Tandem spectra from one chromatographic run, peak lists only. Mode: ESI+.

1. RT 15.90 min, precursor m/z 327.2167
{(158.9562,108), (161.0214,147), (190.8900,105), (193.0326,105), (203.8458,107), (212.8663,145), (215.8840,135), (215.9866,110), (217.8758,131), (218.8678,112), (220.8608,154), (230.8780,224), (231.8561,105), (233.8874,196), (243.8754,176), (281.1406,201), (325.2012,147), (327.2151,999)}

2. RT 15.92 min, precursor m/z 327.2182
{(92.1185,135), (124.0348,117), (126.9630,115), (144.1262,107), (174.1250,119), (174.8628,159), (192.8681,241), (210.8827,199), (215.8815,309), (235.8807,241), (243.8736,218), (246.8819,108), (251.8968,131), (257.1433,115), (261.8503,107), (261.8908,159), (325.2030,220), (327.2192,999)}

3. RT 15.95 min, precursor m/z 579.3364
{(97.1129,59), (177.0072,60), (199.0880,60), (259.1085,88), (283.1533,80), (302.1287,47), (305.1179,77), (310.0963,62), (327.2220,62), (347.1799,56), (373.2255,95), (493.2213,67), (495.2453,73), (496.0507,51), (507.2343,77), (512.1707,95), (577.2276,82), (579.3297,999)}

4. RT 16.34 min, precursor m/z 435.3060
{(125.0003,119), (153.0228,118), (156.0321,90), (167.0361,112), (169.0107,97), (181.0307,108), (184.0717,999), (184.8861,154), (189.0029,83), (196.0318,84), (223.1003,111), (224.9644,103), (237.0576,97), (242.0031,96), (258.0262,139), (264.2676,342), (265.2697,93), (266.2854,99)}

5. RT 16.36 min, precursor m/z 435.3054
{(124.9973,92), (151.0055,103), (155.0139,104), (157.0107,90), (158.0123,86), (183.0474,101), (184.0729,999), (185.0750,240), (195.0648,128), (222.0401,86), (222.9613,106), (242.0477,95), (256.0034,214), (264.2679,387), (265.2709,208), (270.0099,148), (274.0091,89), (325.8026,85)}

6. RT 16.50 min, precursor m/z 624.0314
{(331.9534,25), (393.9697,46), (413.9748,22), (415.9709,29), (455.9853,30), (475.9931,40), (477.9883,51), (540.0056,135), (541.0050,24), (558.0150,69), (622.0293,999), (624.0330,47)}

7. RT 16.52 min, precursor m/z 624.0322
{(393.9677,34), (455.9870,23), (475.9896,47), (477.9879,66), (540.0048,165), (558.0158,41), (622.0294,999), (624.0369,26)}

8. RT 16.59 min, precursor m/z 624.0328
{(331.9527,28), (351.9589,22), (393.9684,40), (413.9745,25), (415.9726,24), (455.9865,35), (475.9911,38), (477.9873,78), (540.0047,144), (541.0081,22), (558.0149,54), (622.0291,999), (624.0338,41)}

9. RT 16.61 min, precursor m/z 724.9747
{(130.9103,95), (178.0397,94), (214.9172,131), (220.8537,102), (292.0132,113), (377.9358,105), (469.1367,99), (505.3250,99), (562.0034,136), (602.9094,99), (661.9240,116), (681.9537,114), (683.9512,238), (685.9518,233), (701.9599,999), (703.9550,424), (711.9519,392), (713.9614,233)}

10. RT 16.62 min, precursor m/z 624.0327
{(331.9525,23), (393.9694,42), (415.9716,24), (455.9856,43), (475.9938,29), (477.9872,54), (540.0054,123), (558.0161,44), (622.0284,999), (624.0328,28)}

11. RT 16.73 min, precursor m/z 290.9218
{(113.9067,122), (115.9590,999), (117.9574,270), (118.0165,126), (121.9663,142), (127.8857,155), (131.9744,130), (136.0080,160), (148.9504,126), (156.8902,200), (174.8968,254), (184.8647,122), (191.8566,131), (203.9138,135), (206.9328,144), (214.9149,189), (219.8945,167), (237.9037,200)}

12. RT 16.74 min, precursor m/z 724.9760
{(158.9304,109), (221.9361,125), (230.8969,192), (240.8982,107), (276.9007,115), (294.9211,125), (527.7040,100), (604.6723,103), (622.1841,110), (681.9468,116), (682.9537,122), (683.9368,170), (683.9739,220), (701.9600,999), (703.9637,207), (704.9814,116), (706.1124,109), (711.9563,247)}

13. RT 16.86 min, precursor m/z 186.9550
{(68.0238,143), (89.9404,145), (91.9536,143), (97.9668,723), (100.9313,999), (116.9478,152), (116.9699,325), (118.9432,541), (119.9506,143), (126.9654,203), (128.9380,655), (135.9432,240), (141.0662,148), (145.9289,250), (148.0842,148), (154.9585,255), (159.9712,231), (169.0633,150)}

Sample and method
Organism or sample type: Homo sapiens
Acquired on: maXis
Preparation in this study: 2013 protocol into aqueous and organic fractions; UPLC-QTOF MS on a maXis instrument.
Run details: method: organic extract, maXis; material: gastrointestinal mucosal biopsy or stool
Study: Human dataset
